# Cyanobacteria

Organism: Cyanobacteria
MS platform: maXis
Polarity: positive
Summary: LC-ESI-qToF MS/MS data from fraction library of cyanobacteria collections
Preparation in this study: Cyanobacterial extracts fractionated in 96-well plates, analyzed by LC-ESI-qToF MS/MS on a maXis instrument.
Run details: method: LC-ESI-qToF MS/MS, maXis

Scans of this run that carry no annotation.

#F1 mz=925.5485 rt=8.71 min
productMz <- c(291.182, 300.130, 313.150, 371.151, 399.208, 565.963, 657.347, 658.349, 671.319, 672.329, 763.487, 787.118, 789.975, 835.785, 841.393, 888.455, 901.315, 922.001, 922.072, 923.018, 924.026, 925.548)
rel_int <- c(4, 4, 4, 4, 6, 4, 9, 5, 5, 5, 8, 4, 4, 5, 4, 4, 4, 26, 5, 12, 5, 100)

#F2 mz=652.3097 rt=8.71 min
productMz <- c(275.220, 314.106, 351.283, 423.203, 425.224, 458.192, 467.200, 475.157, 477.240, 505.223, 523.274, 523.359, 524.267, 525.271, 550.273, 551.266, 552.263, 568.263, 569.267, 577.247, 593.284, 652.305)
rel_int <- c(25, 27, 25, 42, 35, 25, 32, 25, 26, 56, 26, 25, 34, 36, 26, 69, 26, 40, 38, 33, 50, 100)

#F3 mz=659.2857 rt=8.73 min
productMz <- c(116.079, 130.163, 158.963, 173.134, 181.125, 277.212, 311.260, 312.265, 313.289, 439.194, 441.282, 455.305, 495.359, 496.216, 621.396, 637.250, 639.410, 640.418, 655.275, 656.283, 657.298, 659.289)
rel_int <- c(7, 5, 5, 4, 4, 5, 25, 7, 6, 4, 7, 11, 4, 5, 5, 5, 22, 8, 8, 22, 10, 100)

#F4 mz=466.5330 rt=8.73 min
productMz <- c(111.111, 131.089, 137.139, 239.153, 241.229, 242.300, 243.299, 250.214, 252.198, 270.975, 280.156, 285.798, 339.148, 416.724, 447.355, 464.285, 466.535)
rel_int <- c(7, 6, 9, 7, 5, 5, 4, 5, 5, 5, 6, 5, 6, 5, 7, 5, 100)

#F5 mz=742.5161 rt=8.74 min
productMz <- c(109.102, 149.132, 177.161, 225.182, 237.222, 258.177, 259.150, 311.259, 312.261, 313.228, 325.237, 326.242, 495.366, 497.372, 541.384, 561.453, 563.428, 564.432, 581.442, 725.480, 726.477, 738.483)
rel_int <- c(9, 10, 11, 9, 12, 8, 11, 100, 49, 10, 23, 16, 37, 9, 9, 12, 21, 12, 22, 21, 9, 11)

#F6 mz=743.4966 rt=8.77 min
productMz <- c(137.136, 167.144, 175.151, 177.125, 193.158, 231.127, 237.221, 299.157, 311.258, 311.316, 312.262, 313.265, 325.235, 327.216, 401.220, 495.365, 561.494, 563.428, 564.435, 581.432, 621.289, 739.477)
rel_int <- c(6, 9, 9, 5, 8, 5, 7, 6, 100, 6, 28, 9, 14, 11, 7, 8, 6, 67, 43, 7, 6, 9)

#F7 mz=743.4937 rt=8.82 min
productMz <- c(95.085, 109.100, 165.165, 175.145, 193.160, 194.161, 225.184, 237.221, 311.258, 312.259, 313.266, 325.237, 326.242, 327.216, 328.223, 521.410, 563.432, 564.432, 565.435, 581.442, 582.441, 734.470)
rel_int <- c(4, 5, 4, 3, 6, 3, 4, 3, 100, 20, 5, 7, 5, 19, 5, 2, 85, 40, 5, 8, 7, 3)

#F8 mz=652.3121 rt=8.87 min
productMz <- c(226.146, 282.101, 304.293, 387.196, 400.176, 401.208, 476.207, 490.224, 491.229, 492.233, 493.240, 519.274, 521.277, 522.722, 528.366, 532.254, 578.279, 580.302, 592.294, 593.294, 634.288, 652.307)
rel_int <- c(9, 8, 8, 8, 7, 8, 8, 15, 47, 27, 19, 8, 10, 9, 8, 12, 8, 8, 14, 20, 14, 100)

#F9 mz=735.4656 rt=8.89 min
productMz <- c(95.087, 109.029, 139.117, 251.208, 252.205, 261.182, 283.230, 291.196, 297.203, 311.261, 432.723, 445.277, 451.347, 467.263, 468.267, 495.297, 509.272, 510.275, 511.283, 573.420, 733.403, 735.466)
rel_int <- c(1, 1, 1, 1, 1, 1, 1, 3, 1, 1, 1, 1, 1, 7, 2, 1, 18, 5, 2, 1, 1, 100)

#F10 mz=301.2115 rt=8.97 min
productMz <- c(63.917, 95.081, 97.099, 98.068, 101.059, 117.093, 158.988, 160.081, 167.148, 173.150, 222.225, 235.126, 239.239, 240.241, 257.248, 258.255, 259.251, 276.261, 280.986, 299.270, 301.211)
rel_int <- c(7, 6, 8, 6, 7, 8, 7, 6, 6, 8, 6, 5, 5, 8, 15, 38, 7, 17, 6, 6, 100)

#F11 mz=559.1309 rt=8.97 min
productMz <- c(185.076, 229.144, 241.078, 250.892, 265.013, 283.059, 284.031, 292.260, 301.060, 301.211, 302.214, 303.212, 305.726, 373.095, 374.105, 376.220, 407.255, 426.190, 516.557, 525.840, 557.457, 559.131)
rel_int <- c(3, 4, 3, 3, 4, 4, 3, 6, 3, 60, 15, 3, 3, 8, 3, 3, 3, 3, 3, 3, 4, 100)

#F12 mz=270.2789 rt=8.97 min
productMz <- c(155.114, 209.835, 230.057, 235.099, 270.279)
rel_int <- c(6, 5, 5, 7, 100)

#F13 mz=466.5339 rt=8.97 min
productMz <- c(166.090, 215.275, 242.286, 285.209, 303.239, 335.325, 339.320, 349.261, 362.291, 396.260, 396.300, 398.724, 401.296, 416.748, 419.360, 430.289, 447.351, 449.776, 450.388, 464.238, 464.436, 466.534)
rel_int <- c(4, 6, 4, 4, 5, 4, 4, 5, 5, 6, 6, 4, 9, 4, 4, 5, 4, 7, 4, 6, 4, 100)

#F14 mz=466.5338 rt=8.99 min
productMz <- c(112.929, 133.083, 157.113, 168.093, 190.968, 201.150, 235.208, 237.218, 242.288, 276.222, 294.223, 301.211, 326.102, 327.682, 353.174, 373.106, 401.299, 424.158, 436.678, 463.273, 464.361, 466.535)
rel_int <- c(4, 4, 5, 4, 3, 3, 3, 3, 3, 4, 3, 3, 4, 3, 4, 4, 10, 5, 3, 4, 5, 100)

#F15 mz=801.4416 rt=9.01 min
productMz <- c(251.203, 285.266, 301.211, 325.236, 347.215, 365.224, 442.277, 496.310, 575.430, 576.430, 577.428, 585.315, 683.406, 735.461, 736.472, 795.366, 797.508, 797.747, 798.507, 799.393, 799.517, 801.442)
rel_int <- c(20, 10, 12, 33, 16, 13, 11, 15, 23, 16, 15, 17, 19, 100, 45, 11, 24, 11, 33, 14, 32, 98)

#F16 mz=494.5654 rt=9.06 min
productMz <- c(137.052, 139.002, 158.965, 220.936, 226.952, 239.243, 242.285, 270.309, 288.912, 303.200, 344.993, 356.909, 376.065, 379.270, 413.257, 419.686, 420.878, 470.230, 471.802, 494.565)
rel_int <- c(4, 4, 5, 5, 7, 7, 3, 4, 5, 5, 4, 5, 5, 4, 4, 5, 4, 5, 5, 100)

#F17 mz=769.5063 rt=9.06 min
productMz <- c(159.070, 220.052, 226.953, 233.143, 243.932, 251.122, 301.084, 309.248, 315.245, 408.311, 498.310, 511.076, 511.289, 512.296, 513.297, 566.896, 606.264, 726.477, 765.481, 766.482, 767.491, 769.505)
rel_int <- c(8, 8, 12, 7, 9, 6, 7, 17, 7, 7, 6, 7, 87, 17, 12, 10, 6, 7, 16, 14, 19, 100)

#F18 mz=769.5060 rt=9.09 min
productMz <- c(101.023, 226.952, 309.241, 345.241, 362.926, 430.911, 437.180, 453.303, 495.294, 498.912, 509.267, 511.288, 512.287, 513.295, 573.174, 624.044, 696.253, 749.526, 765.474, 766.483, 767.487, 769.506)
rel_int <- c(3, 7, 2, 3, 3, 3, 2, 3, 5, 3, 3, 37, 11, 3, 3, 3, 3, 3, 5, 15, 8, 100)

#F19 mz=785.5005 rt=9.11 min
productMz <- c(158.970, 185.039, 301.088, 385.181, 413.216, 414.217, 441.209, 499.290, 527.282, 543.276, 571.308, 572.313, 613.351, 627.369, 628.365, 641.391, 709.395, 739.473, 768.502, 782.508, 783.483, 785.502)
rel_int <- c(5, 6, 6, 7, 9, 10, 6, 6, 7, 10, 17, 9, 6, 9, 5, 5, 6, 7, 5, 8, 11, 100)

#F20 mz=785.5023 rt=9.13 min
productMz <- c(185.039, 226.952, 251.202, 301.086, 315.105, 355.125, 369.149, 390.122, 393.261, 413.213, 487.222, 499.281, 509.264, 571.308, 572.319, 585.319, 600.345, 627.372, 641.384, 783.474, 783.546, 785.500)
rel_int <- c(8, 4, 4, 8, 7, 5, 4, 4, 4, 15, 4, 5, 4, 20, 12, 4, 4, 5, 5, 10, 4, 100)

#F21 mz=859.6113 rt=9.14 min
productMz <- c(192.975, 202.051, 223.148, 226.944, 240.966, 248.143, 275.048, 301.210, 303.061, 343.135, 358.922, 435.384, 604.499, 607.213, 607.257, 619.462, 628.311, 693.439, 784.200, 814.597, 823.397, 859.607)
rel_int <- c(6, 6, 6, 10, 7, 5, 5, 6, 6, 6, 5, 6, 6, 6, 6, 6, 6, 6, 6, 6, 6, 100)

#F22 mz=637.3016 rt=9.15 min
productMz <- c(226.951, 362.926, 460.218, 486.205, 487.232, 488.231, 500.220, 503.238, 521.251, 522.248, 531.235, 532.240, 549.249, 550.253, 551.245, 559.229, 565.241, 566.234, 572.380, 591.256, 592.253, 637.299)
rel_int <- c(13, 6, 6, 6, 7, 7, 6, 8, 8, 6, 22, 12, 27, 9, 6, 7, 13, 14, 8, 15, 12, 100)

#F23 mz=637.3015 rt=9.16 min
productMz <- c(158.965, 226.952, 362.927, 460.215, 465.230, 485.235, 486.213, 515.243, 521.252, 531.231, 532.241, 541.235, 549.247, 550.255, 559.226, 565.245, 566.246, 571.389, 587.262, 591.257, 592.258, 637.300)
rel_int <- c(3, 3, 3, 3, 3, 5, 5, 3, 10, 9, 5, 4, 14, 7, 4, 7, 3, 6, 3, 12, 7, 100)

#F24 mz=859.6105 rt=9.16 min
productMz <- c(192.138, 226.951, 321.192, 322.839, 325.165, 343.031, 357.156, 430.901, 461.403, 472.245, 502.270, 506.270, 511.267, 585.738, 592.254, 652.855, 654.774, 717.191, 775.489, 817.256, 823.584, 859.604)
rel_int <- c(6, 6, 6, 7, 6, 5, 5, 6, 11, 5, 6, 7, 6, 7, 5, 6, 5, 5, 6, 5, 6, 100)

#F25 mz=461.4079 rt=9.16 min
productMz <- c(131.003, 239.198, 249.181, 312.207, 380.200, 394.141, 395.320, 403.322, 403.354, 435.662, 459.337, 459.794, 461.407)
rel_int <- c(6, 7, 6, 6, 6, 7, 6, 10, 6, 6, 10, 7, 100)

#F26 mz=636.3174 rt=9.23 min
productMz <- c(158.961, 226.950, 227.958, 362.931, 425.730, 430.915, 461.222, 462.233, 476.244, 477.253, 498.890, 503.232, 549.269, 562.282, 563.283, 563.386, 571.395, 576.296, 577.303, 578.308, 579.307, 636.318)
rel_int <- c(3, 5, 3, 3, 2, 6, 2, 3, 6, 4, 2, 3, 4, 5, 2, 2, 3, 3, 42, 11, 6, 100)

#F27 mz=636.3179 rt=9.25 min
productMz <- c(173.223, 277.136, 365.152, 398.243, 431.213, 462.229, 476.247, 549.264, 559.232, 562.271, 563.282, 576.290, 577.302, 578.302, 579.305, 593.264, 597.404, 619.314, 633.404, 633.450, 633.917, 636.316)
rel_int <- c(4, 4, 4, 5, 4, 11, 10, 8, 5, 5, 4, 4, 64, 34, 9, 4, 6, 4, 6, 5, 4, 100)

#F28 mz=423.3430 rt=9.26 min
productMz <- c(133.085, 220.933, 226.956, 288.920, 329.833, 336.203, 391.169, 400.319, 412.767, 421.230, 423.341)
rel_int <- c(10, 13, 9, 13, 8, 9, 7, 8, 13, 6, 100)

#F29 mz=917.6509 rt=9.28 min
productMz <- c(143.144, 187.142, 220.939, 226.950, 288.925, 295.118, 301.208, 362.923, 378.910, 423.340, 494.669, 522.599, 558.234, 580.459, 593.468, 640.377, 651.404, 807.768, 823.592, 849.445, 906.840, 917.651)
rel_int <- c(5, 6, 6, 11, 7, 5, 5, 6, 7, 6, 6, 6, 5, 6, 5, 6, 7, 5, 6, 9, 6, 100)

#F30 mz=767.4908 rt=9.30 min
productMz <- c(123.117, 213.223, 226.948, 289.185, 311.254, 351.750, 354.113, 362.928, 362.973, 365.172, 373.106, 430.927, 495.290, 509.272, 510.272, 511.278, 566.885, 679.395, 763.522, 764.531, 765.488, 767.492)
rel_int <- c(2, 2, 4, 2, 3, 2, 2, 2, 2, 2, 2, 3, 6, 38, 12, 4, 2, 2, 2, 2, 4, 100)

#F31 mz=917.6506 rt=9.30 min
productMz <- c(90.979, 127.113, 164.003, 217.145, 235.129, 280.899, 288.918, 306.901, 339.250, 346.151, 522.592, 536.393, 561.243, 643.246, 674.799, 702.846, 733.273, 734.481, 750.217, 791.004, 853.742, 917.653)
rel_int <- c(8, 8, 5, 6, 7, 7, 6, 7, 6, 7, 6, 8, 6, 6, 6, 7, 7, 8, 7, 6, 6, 100)

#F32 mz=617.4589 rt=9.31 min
productMz <- c(223.196, 243.218, 263.085, 298.915, 314.844, 387.196, 392.225, 414.868, 459.800, 483.266, 513.544, 518.721, 523.177, 531.977, 574.289, 615.409, 615.521, 617.460)
rel_int <- c(6, 6, 9, 6, 6, 7, 7, 7, 7, 6, 6, 6, 5, 6, 6, 10, 6, 100)

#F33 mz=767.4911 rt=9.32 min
productMz <- c(181.125, 226.956, 251.201, 295.190, 325.233, 347.214, 430.914, 456.789, 495.288, 496.299, 497.311, 498.898, 509.273, 510.275, 511.279, 512.295, 634.884, 665.375, 750.388, 765.048, 765.489, 767.492)
rel_int <- c(2, 3, 5, 2, 2, 3, 3, 2, 3, 2, 2, 2, 41, 8, 3, 2, 2, 3, 2, 2, 2, 100)

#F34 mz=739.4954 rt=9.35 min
productMz <- c(123.115, 149.133, 203.055, 251.197, 253.220, 277.229, 293.215, 381.299, 382.310, 469.049, 469.278, 470.288, 511.289, 512.290, 549.710, 565.451, 722.477, 735.469, 736.471, 737.481, 737.863, 739.500)
rel_int <- c(6, 6, 9, 9, 5, 8, 6, 59, 11, 6, 17, 6, 17, 10, 6, 7, 6, 6, 11, 8, 6, 100)

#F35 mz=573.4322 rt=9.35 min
productMz <- c(162.107, 181.051, 182.045, 201.054, 226.953, 229.107, 237.108, 244.832, 371.168, 392.222, 392.730, 524.399, 529.200, 536.643, 555.315, 571.432, 571.480, 571.842, 573.430)
rel_int <- c(7, 8, 9, 7, 6, 10, 6, 6, 8, 6, 9, 6, 6, 7, 6, 6, 6, 6, 100)

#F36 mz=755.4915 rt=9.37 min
productMz <- c(185.040, 301.091, 315.105, 349.231, 373.107, 413.215, 415.159, 457.208, 461.359, 462.362, 469.276, 509.269, 541.298, 542.304, 543.308, 555.316, 583.340, 584.342, 597.364, 611.377, 738.482, 755.491)
rel_int <- c(3, 4, 6, 4, 10, 10, 4, 5, 5, 4, 21, 6, 38, 8, 4, 6, 7, 5, 14, 4, 4, 100)

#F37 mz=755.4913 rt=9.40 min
productMz <- c(185.041, 301.089, 315.107, 363.249, 373.111, 413.213, 461.356, 469.277, 470.281, 527.274, 541.299, 542.297, 555.318, 556.317, 583.345, 597.361, 611.375, 639.409, 669.414, 681.422, 737.479, 755.490)
rel_int <- c(6, 7, 10, 6, 9, 12, 5, 15, 5, 4, 36, 9, 4, 3, 8, 9, 5, 5, 4, 4, 4, 100)

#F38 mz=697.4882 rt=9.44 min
productMz <- c(123.121, 251.197, 285.243, 293.175, 367.206, 395.251, 411.268, 425.898, 430.910, 467.376, 469.272, 491.381, 507.441, 535.432, 536.434, 537.438, 578.413, 595.420, 662.438, 679.476, 695.516, 697.487)
rel_int <- c(7, 8, 29, 8, 7, 9, 10, 9, 8, 8, 14, 13, 11, 19, 8, 10, 8, 12, 9, 11, 42, 100)

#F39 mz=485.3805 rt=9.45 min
productMz <- c(159.118, 197.164, 226.955, 261.821, 275.122, 286.241, 299.676, 371.167, 397.270, 445.354, 467.368, 468.195, 468.380, 469.337, 482.559, 485.380)
rel_int <- c(7, 8, 10, 8, 9, 8, 7, 8, 10, 7, 7, 9, 7, 8, 7, 100)

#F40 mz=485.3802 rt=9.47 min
productMz <- c(177.132, 216.916, 221.045, 226.951, 235.135, 285.259, 314.177, 326.297, 350.993, 362.935, 364.142, 381.301, 385.217, 387.208, 400.224, 408.223, 456.916, 462.737, 473.546, 483.192, 483.422, 485.382)
rel_int <- c(2, 3, 3, 4, 2, 4, 3, 3, 3, 3, 3, 2, 3, 2, 2, 3, 2, 4, 3, 3, 2, 100)

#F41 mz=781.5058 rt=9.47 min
productMz <- c(313.278, 315.107, 373.117, 413.216, 415.162, 429.175, 495.293, 496.292, 497.307, 511.287, 567.315, 568.313, 569.322, 581.329, 609.355, 623.377, 624.375, 666.436, 711.428, 763.494, 779.491, 781.509)
rel_int <- c(8, 16, 11, 17, 8, 9, 22, 12, 15, 8, 34, 10, 12, 10, 20, 10, 9, 10, 23, 10, 9, 100)

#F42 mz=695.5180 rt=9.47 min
productMz <- c(121.096, 127.037, 149.098, 158.965, 160.111, 177.010, 219.179, 226.955, 241.149, 285.242, 313.239, 322.097, 415.842, 469.277, 470.307, 483.306, 497.336, 497.369, 521.013, 536.443, 578.413, 695.515)
rel_int <- c(8, 9, 8, 8, 8, 8, 12, 8, 9, 25, 11, 8, 9, 15, 9, 19, 9, 8, 8, 11, 8, 100)

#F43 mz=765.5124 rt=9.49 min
productMz <- c(200.014, 293.199, 294.175, 309.242, 311.255, 483.862, 489.319, 495.291, 496.296, 497.299, 509.265, 511.289, 512.297, 513.295, 522.602, 695.525, 696.508, 716.321, 730.958, 761.479, 763.508, 765.514)
rel_int <- c(2, 1, 1, 2, 2, 2, 2, 11, 7, 2, 3, 19, 9, 2, 2, 2, 2, 2, 2, 2, 5, 100)

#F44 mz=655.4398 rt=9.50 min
productMz <- c(121.100, 135.114, 153.126, 183.137, 219.206, 257.174, 291.235, 311.258, 328.183, 382.263, 401.218, 402.220, 437.298, 493.387, 494.389, 495.395, 585.409, 619.430, 637.428, 638.434, 639.425, 655.438)
rel_int <- c(12, 10, 17, 16, 10, 39, 10, 50, 12, 10, 49, 13, 10, 79, 31, 12, 10, 15, 100, 47, 12, 29)

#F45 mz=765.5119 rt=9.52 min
productMz <- c(185.043, 217.201, 235.201, 237.216, 243.086, 293.171, 293.206, 309.241, 311.255, 313.269, 474.322, 495.291, 496.297, 497.307, 498.307, 509.276, 511.288, 512.287, 513.287, 603.460, 763.496, 765.512)
rel_int <- c(2, 1, 1, 1, 1, 2, 1, 2, 2, 1, 1, 12, 4, 3, 1, 1, 15, 6, 1, 1, 1, 100)

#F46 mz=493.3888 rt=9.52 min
productMz <- c(98.100, 111.084, 111.124, 122.103, 131.091, 147.131, 151.149, 166.130, 176.096, 203.909, 226.946, 237.224, 242.179, 269.310, 369.322, 381.289, 383.335, 401.336, 475.375, 476.371, 491.391, 493.391)
rel_int <- c(10, 10, 10, 9, 10, 15, 9, 10, 10, 11, 10, 11, 11, 11, 12, 9, 11, 18, 21, 13, 10, 100)

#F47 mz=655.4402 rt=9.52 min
productMz <- c(123.116, 147.115, 149.099, 183.140, 255.210, 257.174, 277.221, 311.258, 327.182, 345.240, 363.252, 365.267, 399.288, 401.218, 455.303, 493.388, 494.393, 620.424, 637.429, 638.434, 653.302, 655.438)
rel_int <- c(9, 10, 9, 11, 9, 47, 12, 27, 14, 13, 15, 10, 10, 43, 13, 60, 26, 17, 100, 36, 10, 23)

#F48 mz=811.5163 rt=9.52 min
productMz <- c(179.141, 185.045, 210.080, 308.191, 334.134, 335.135, 373.112, 413.220, 485.225, 495.295, 509.263, 567.308, 707.432, 708.435, 709.422, 711.429, 739.487, 763.495, 765.513, 767.518, 781.491, 811.519)
rel_int <- c(11, 11, 10, 9, 10, 10, 10, 13, 14, 24, 12, 13, 32, 14, 28, 13, 11, 42, 17, 12, 10, 100)

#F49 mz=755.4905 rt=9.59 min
productMz <- c(224.092, 273.141, 301.094, 311.258, 453.207, 467.260, 469.278, 495.288, 496.306, 497.298, 499.257, 500.242, 579.459, 580.454, 653.384, 654.391, 681.415, 709.445, 737.477, 747.480, 753.472, 755.486)
rel_int <- c(14, 12, 23, 34, 13, 15, 20, 26, 17, 13, 14, 13, 15, 15, 38, 12, 33, 29, 12, 16, 100, 99)

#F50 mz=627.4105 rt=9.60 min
productMz <- c(109.101, 149.130, 155.108, 227.124, 229.144, 237.221, 277.219, 311.258, 312.263, 345.236, 363.250, 373.184, 374.188, 399.272, 455.292, 465.355, 467.375, 535.357, 591.388, 609.398, 610.400, 627.406)
rel_int <- c(14, 8, 19, 8, 37, 9, 10, 64, 24, 13, 11, 33, 14, 14, 10, 32, 9, 9, 9, 100, 23, 14)

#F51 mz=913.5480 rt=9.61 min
productMz <- c(123.115, 279.177, 315.102, 349.882, 495.303, 503.374, 505.381, 511.270, 527.298, 554.291, 603.307, 657.344, 658.349, 659.348, 707.431, 707.531, 751.495, 781.510, 782.512, 783.681, 865.295, 913.549)
rel_int <- c(4, 4, 4, 4, 5, 5, 4, 5, 4, 4, 4, 43, 32, 8, 6, 4, 4, 17, 9, 4, 4, 100)

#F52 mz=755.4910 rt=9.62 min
productMz <- c(202.085, 207.141, 271.096, 305.123, 311.260, 315.107, 402.296, 469.276, 482.252, 493.368, 495.303, 507.404, 579.466, 597.341, 625.397, 653.398, 654.372, 681.423, 682.412, 753.375, 753.467, 755.490)
rel_int <- c(8, 9, 8, 10, 18, 8, 8, 30, 8, 8, 12, 8, 21, 10, 9, 28, 10, 33, 11, 15, 49, 100)

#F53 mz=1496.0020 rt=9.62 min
productMz <- c(284.097, 377.231, 405.268, 495.280, 707.428, 717.380, 737.477, 738.486, 739.488, 740.989, 741.311, 751.466, 755.478, 765.492, 765.513, 766.509, 781.439, 781.501, 783.513, 1017.531, 1110.124, 1427.068)
rel_int <- c(7, 7, 7, 7, 12, 7, 100, 49, 9, 7, 7, 7, 10, 15, 10, 10, 11, 33, 12, 7, 7, 8)

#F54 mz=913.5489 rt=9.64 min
productMz <- c(165.067, 301.104, 334.210, 335.073, 345.207, 347.096, 451.136, 457.201, 495.291, 503.200, 509.282, 623.385, 657.343, 658.351, 659.358, 667.422, 707.456, 764.499, 781.507, 782.495, 911.550, 913.548)
rel_int <- c(7, 9, 7, 7, 7, 7, 7, 10, 10, 8, 8, 8, 43, 33, 10, 7, 8, 7, 31, 9, 12, 100)

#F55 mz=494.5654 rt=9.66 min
productMz <- c(131.086, 139.077, 158.968, 193.775, 226.954, 242.297, 270.313, 275.168, 281.106, 289.920, 341.148, 364.256, 381.298, 459.284, 475.375, 476.365, 491.302, 492.549, 492.931, 494.563)
rel_int <- c(2, 2, 2, 3, 4, 2, 2, 2, 2, 2, 2, 2, 4, 2, 2, 2, 2, 3, 3, 100)

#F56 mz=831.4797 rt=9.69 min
productMz <- c(218.096, 244.178, 291.184, 299.197, 352.897, 365.240, 495.296, 509.271, 515.761, 522.604, 526.702, 533.163, 549.271, 589.469, 697.258, 763.494, 764.501, 765.274, 765.500, 785.471, 786.494, 829.636)
rel_int <- c(8, 8, 9, 12, 8, 7, 21, 27, 8, 11, 7, 8, 10, 8, 10, 100, 84, 12, 33, 10, 14, 10)

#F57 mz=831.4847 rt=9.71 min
productMz <- c(223.208, 313.184, 325.230, 495.297, 509.268, 509.360, 535.286, 579.261, 591.410, 637.241, 638.252, 697.260, 763.497, 764.497, 765.255, 765.505, 766.512, 786.477, 813.471, 814.467, 829.650, 831.480)
rel_int <- c(4, 5, 4, 7, 6, 5, 7, 4, 4, 5, 4, 4, 100, 37, 5, 21, 8, 6, 7, 4, 6, 6)

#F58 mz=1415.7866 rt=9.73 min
productMz <- c(549.283, 571.267, 572.275, 638.245, 653.294, 654.298, 655.300, 675.277, 676.281, 677.271, 697.256, 763.496, 764.498, 765.500, 766.503, 767.492)
rel_int <- c(4, 6, 3, 2, 36, 20, 5, 5, 5, 3, 2, 100, 61, 21, 5, 2)

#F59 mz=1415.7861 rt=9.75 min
productMz <- c(435.962, 509.277, 511.309, 549.289, 550.297, 551.287, 566.286, 571.284, 575.273, 653.298, 654.297, 655.312, 656.313, 675.278, 676.286, 698.263, 763.495, 764.501, 765.500, 781.507, 1271.366, 1382.248)
rel_int <- c(3, 3, 2, 3, 2, 3, 3, 3, 3, 37, 17, 5, 5, 8, 6, 3, 100, 32, 14, 3, 3, 3)

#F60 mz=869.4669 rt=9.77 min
productMz <- c(158.965, 226.951, 270.995, 286.979, 301.208, 353.085, 459.057, 500.149, 527.151, 583.266, 592.258, 593.277, 613.242, 655.265, 656.277, 669.269, 737.481, 753.384, 795.404, 867.410, 867.574, 869.468)
rel_int <- c(10, 10, 15, 11, 13, 10, 10, 12, 11, 11, 14, 10, 12, 15, 16, 10, 11, 14, 12, 11, 12, 100)

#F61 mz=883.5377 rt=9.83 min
productMz <- c(157.981, 242.930, 275.199, 347.097, 405.129, 411.169, 467.301, 468.554, 521.610, 559.407, 599.220, 629.309, 630.322, 657.348, 658.364, 659.353, 701.385, 721.479, 746.888, 881.508, 881.604, 883.540)
rel_int <- c(3, 2, 2, 4, 3, 2, 2, 3, 2, 2, 3, 8, 5, 18, 4, 5, 3, 7, 2, 2, 2, 100)

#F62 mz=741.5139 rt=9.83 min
productMz <- c(109.102, 121.106, 125.095, 137.132, 141.128, 155.107, 205.195, 223.206, 224.211, 233.190, 251.201, 252.205, 311.260, 312.263, 313.262, 325.239, 326.241, 561.452, 562.456, 563.463, 579.464, 580.465)
rel_int <- c(4, 4, 7, 4, 6, 9, 8, 9, 8, 6, 19, 4, 57, 11, 3, 41, 6, 100, 47, 18, 13, 4)

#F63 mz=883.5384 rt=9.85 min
productMz <- c(171.079, 200.950, 220.209, 226.946, 283.222, 311.260, 312.262, 347.094, 405.134, 495.291, 629.313, 630.318, 631.321, 657.344, 658.349, 659.288, 721.489, 722.478, 881.035, 881.408, 881.579, 883.538)
rel_int <- c(1, 1, 1, 1, 1, 1, 1, 1, 1, 1, 4, 2, 1, 11, 3, 1, 2, 1, 1, 1, 1, 100)
